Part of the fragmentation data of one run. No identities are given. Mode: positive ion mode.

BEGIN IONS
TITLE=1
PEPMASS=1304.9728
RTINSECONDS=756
230.892 14
506.658 4
607.089 4
622.025 7
639.695 4
683.953 11
685.943 7
701.961 100
702.044 5
702.888 4
702.963 9
703.955 32
705.073 4
705.960 4
711.951 24
713.983 6
720.963 4
836.975 4
END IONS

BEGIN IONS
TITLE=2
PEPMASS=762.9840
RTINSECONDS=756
140.074 10
214.918 12
292.915 10
503.041 11
519.994 12
540.012 32
598.701 10
602.020 55
655.944 13
677.898 11
677.971 100
678.962 16
679.964 12
695.982 42
719.946 10
721.958 95
722.961 15
739.973 32
END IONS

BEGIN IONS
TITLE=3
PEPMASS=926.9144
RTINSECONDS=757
230.892 25
246.860 100
259.897 23
260.891 28
277.908 15
280.885 16
282.883 63
295.916 17
305.891 20
492.376 15
538.672 15
540.016 23
577.717 16
622.019 20
644.010 16
705.982 42
721.946 29
889.846 18
END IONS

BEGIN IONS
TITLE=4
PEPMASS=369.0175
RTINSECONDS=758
111.049 94
138.984 73
147.946 65
160.971 64
199.959 67
208.807 69
247.937 98
250.939 69
263.806 60
279.968 71
280.981 67
295.316 90
308.989 68
309.978 74
323.227 100
330.003 69
337.964 87
362.743 70
END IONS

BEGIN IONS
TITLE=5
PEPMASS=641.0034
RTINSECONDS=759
168.953 60
227.061 65
302.843 60
322.781 61
339.908 63
393.779 64
411.145 77
413.858 90
434.967 59
471.157 90
483.036 67
491.311 60
520.684 59
528.659 68
542.058 62
546.346 59
552.242 70
602.024 100
END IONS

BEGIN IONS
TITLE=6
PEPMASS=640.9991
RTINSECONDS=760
156.890 30
230.895 20
250.863 17
305.902 17
309.012 28
318.789 21
344.823 21
435.166 19
435.912 20
455.884 19
536.154 27
536.711 18
602.022 100
602.983 20
603.029 25
621.721 19
627.552 26
640.994 42
END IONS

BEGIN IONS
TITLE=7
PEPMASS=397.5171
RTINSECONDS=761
113.964 7
115.960 100
133.972 40
151.984 8
177.974 7
203.893 7
247.943 9
286.975 11
298.975 13
308.969 11
316.983 19
318.980 16
328.981 10
339.988 8
367.948 8
373.961 18
387.027 7
393.978 7
END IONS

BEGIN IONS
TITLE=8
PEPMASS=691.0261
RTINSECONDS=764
125.991 25
269.951 13
460.695 14
462.707 13
477.999 23
520.001 28
538.009 15
540.001 93
582.037 13
602.027 100
603.005 17
622.000 13
638.486 16
638.982 21
641.961 14
648.989 20
649.982 22
675.961 28
END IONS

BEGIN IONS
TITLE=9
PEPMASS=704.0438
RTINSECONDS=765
170.969 10
204.045 8
226.868 9
302.964 9
388.987 8
457.707 8
458.663 9
541.027 11
555.679 9
595.619 8
598.974 9
602.028 8
622.026 24
622.619 13
623.039 8
644.011 100
645.011 24
697.987 11
END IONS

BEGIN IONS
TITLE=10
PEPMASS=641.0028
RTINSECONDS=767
266.726 19
285.910 21
310.846 22
352.101 17
366.819 17
414.953 23
424.779 23
427.035 29
483.895 27
516.051 27
540.019 22
551.416 18
564.638 18
602.034 100
603.016 61
622.044 21
631.099 28
641.012 19
END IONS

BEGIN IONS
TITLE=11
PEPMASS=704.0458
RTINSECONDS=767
376.867 9
378.856 14
394.767 11
417.772 10
458.173 11
483.771 14
517.999 14
539.994 9
542.737 10
554.983 16
599.987 9
601.999 13
602.031 15
605.722 13
610.744 10
623.028 18
644.009 100
645.010 19
END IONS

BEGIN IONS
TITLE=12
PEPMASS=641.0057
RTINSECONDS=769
245.061 21
248.898 17
304.961 15
311.005 17
318.005 25
320.029 15
333.865 18
445.122 16
445.762 15
502.015 13
514.408 14
601.751 14
601.989 29
602.025 100
602.103 16
603.034 21
604.028 20
622.043 14
END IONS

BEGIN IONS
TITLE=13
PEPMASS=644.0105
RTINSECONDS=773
188.921 11
210.974 10
230.899 11
246.826 13
289.943 10
325.119 12
382.888 9
463.677 12
515.877 11
517.988 11
559.004 16
561.803 10
579.867 10
602.017 79
637.991 13
641.496 10
641.957 10
644.015 100
END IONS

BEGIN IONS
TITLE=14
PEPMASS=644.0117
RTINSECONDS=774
125.992 20
135.927 17
307.131 16
319.095 13
352.947 19
372.843 15
389.815 15
394.006 16
445.700 17
456.000 20
525.452 16
582.032 19
586.787 14
602.018 77
603.021 20
639.978 13
641.020 14
644.015 100
END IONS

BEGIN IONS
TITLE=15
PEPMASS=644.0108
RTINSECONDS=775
232.885 15
274.951 13
311.031 20
316.851 19
331.959 14
388.757 18
391.844 13
436.949 18
522.004 19
546.785 13
562.707 13
592.899 13
602.030 42
602.092 24
603.075 14
604.061 15
617.981 15
644.006 100
END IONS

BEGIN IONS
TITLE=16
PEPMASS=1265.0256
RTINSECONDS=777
560.753 5
584.876 5
622.014 7
623.030 5
643.938 6
644.007 100
645.009 10
662.105 6
705.904 7
708.616 7
754.611 6
757.786 7
770.890 5
773.995 8
822.554 6
959.368 5
1161.444 5
1210.148 10
END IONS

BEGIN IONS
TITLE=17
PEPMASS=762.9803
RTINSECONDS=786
248.918 11
393.966 10
455.981 9
478.005 9
519.993 10
539.994 18
541.012 10
602.023 25
603.020 11
675.979 17
676.997 10
677.967 100
693.964 16
695.991 30
719.962 9
721.951 25
722.961 17
739.977 22
END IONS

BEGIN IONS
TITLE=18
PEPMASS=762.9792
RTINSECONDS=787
143.081 16
393.959 22
415.990 16
455.981 19
540.004 48
540.990 29
574.820 16
582.005 18
602.025 75
622.029 37
675.927 32
677.974 93
678.962 36
695.982 59
707.982 16
720.948 21
721.949 100
739.968 30
END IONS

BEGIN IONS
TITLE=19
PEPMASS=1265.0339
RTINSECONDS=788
267.118 6
269.899 6
440.142 5
496.704 9
568.333 6
598.662 8
622.013 15
622.073 5
623.032 5
641.572 6
644.012 100
645.009 25
727.592 6
752.964 9
851.874 5
874.860 5
1076.735 8
1145.605 4
END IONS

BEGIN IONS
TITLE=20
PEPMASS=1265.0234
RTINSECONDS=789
268.877 13
391.280 12
601.650 10
622.024 29
623.032 10
644.014 100
644.989 17
711.380 6
711.589 5
880.647 15
1016.831 15
1116.414 12
1206.085 10
END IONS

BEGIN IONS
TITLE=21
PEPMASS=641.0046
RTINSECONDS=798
348.908 17
386.938 14
401.698 24
431.473 12
480.749 16
495.156 17
496.840 16
539.744 17
558.022 22
582.018 29
591.012 17
602.033 100
603.038 15
607.714 18
619.948 15
620.971 21
622.042 19
640.997 30
END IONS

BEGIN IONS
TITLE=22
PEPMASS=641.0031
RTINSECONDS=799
405.167 14
408.872 10
426.747 13
447.937 19
458.037 11
466.932 12
475.832 11
478.001 13
538.024 13
540.012 11
544.096 7
583.313 7
602.023 100
603.042 11
617.955 8
622.034 9
637.972 25
641.010 36
END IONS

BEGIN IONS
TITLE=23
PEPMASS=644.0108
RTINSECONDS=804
232.911 8
285.130 10
353.325 9
354.986 14
393.978 8
396.744 12
408.701 15
455.986 9
460.991 9
537.989 10
562.027 10
582.037 10
598.026 10
602.031 45
623.976 8
637.979 8
639.963 10
644.010 100
END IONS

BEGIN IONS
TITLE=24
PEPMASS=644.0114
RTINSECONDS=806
160.994 11
237.152 5
288.882 9
304.870 7
398.962 9
445.147 12
455.993 9
470.776 7
523.003 7
538.012 8
540.015 6
597.683 5
602.015 53
603.033 7
617.952 14
619.952 6
642.007 9
644.003 100
END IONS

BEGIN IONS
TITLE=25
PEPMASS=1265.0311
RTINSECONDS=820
238.891 6
427.833 11
519.367 7
563.770 6
565.717 7
644.015 100
645.017 27
646.011 5
648.220 5
666.177 5
710.008 4
841.767 9
860.675 6
915.821 5
928.310 12
1048.354 5
1117.562 5
END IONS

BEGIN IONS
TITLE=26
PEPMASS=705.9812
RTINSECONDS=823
134.013 11
455.980 12
478.674 14
517.666 14
517.909 12
545.199 11
561.996 10
582.011 40
599.961 19
602.004 100
602.045 30
608.093 12
622.021 20
639.959 11
644.006 70
644.998 34
663.175 11
685.998 11
END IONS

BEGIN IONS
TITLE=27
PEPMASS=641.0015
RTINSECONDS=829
120.978 8
289.940 5
329.992 8
341.830 7
414.899 5
438.820 6
479.920 5
500.002 10
538.023 6
583.019 6
601.906 5
601.943 9
602.027 100
603.035 12
604.040 10
619.965 10
639.156 8
641.010 21
END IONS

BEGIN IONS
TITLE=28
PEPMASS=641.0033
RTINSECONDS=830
190.982 7
228.937 6
320.985 8
376.915 8
517.989 17
532.778 6
539.998 11
541.997 6
549.784 6
583.051 8
602.021 100
602.998 14
603.036 19
603.125 7
619.973 11
621.983 6
624.124 7
637.959 6
END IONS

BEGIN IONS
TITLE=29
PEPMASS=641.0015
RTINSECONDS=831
337.038 6
466.714 6
498.745 6
540.828 5
541.982 6
544.057 6
561.868 9
581.981 7
585.166 7
602.026 100
603.036 11
619.971 6
622.052 6
630.987 8
637.982 4
641.007 8
END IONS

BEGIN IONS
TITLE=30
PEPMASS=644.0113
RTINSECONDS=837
105.998 17
162.922 9
256.902 12
288.949 13
311.006 9
368.011 9
391.967 14
455.991 13
501.027 9
557.951 10
558.033 9
601.961 17
602.022 66
603.024 26
617.967 11
622.028 8
640.999 9
644.016 100
END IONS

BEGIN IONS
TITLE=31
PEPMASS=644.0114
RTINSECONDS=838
191.958 12
212.917 15
271.976 16
280.975 18
361.036 14
373.961 27
455.990 15
477.986 12
538.006 13
558.141 24
561.996 11
570.718 16
599.952 15
602.025 89
602.220 14
603.015 100
641.007 17
644.016 93
END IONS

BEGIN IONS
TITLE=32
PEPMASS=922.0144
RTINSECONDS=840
297.316 11
297.892 14
376.851 10
530.380 11
553.895 9
594.155 6
644.027 6
666.775 7
677.158 10
695.972 9
705.986 7
712.917 8
768.975 14
771.716 7
806.961 14
902.267 7
907.755 9
922.007 100
END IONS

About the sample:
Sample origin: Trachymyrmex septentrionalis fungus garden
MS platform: maXis
Latitude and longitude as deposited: 34.68 N, 78.60 W
Method: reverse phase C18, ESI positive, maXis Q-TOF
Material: fungus garden
Extract: dichloromethane-methanol 2:1
Title: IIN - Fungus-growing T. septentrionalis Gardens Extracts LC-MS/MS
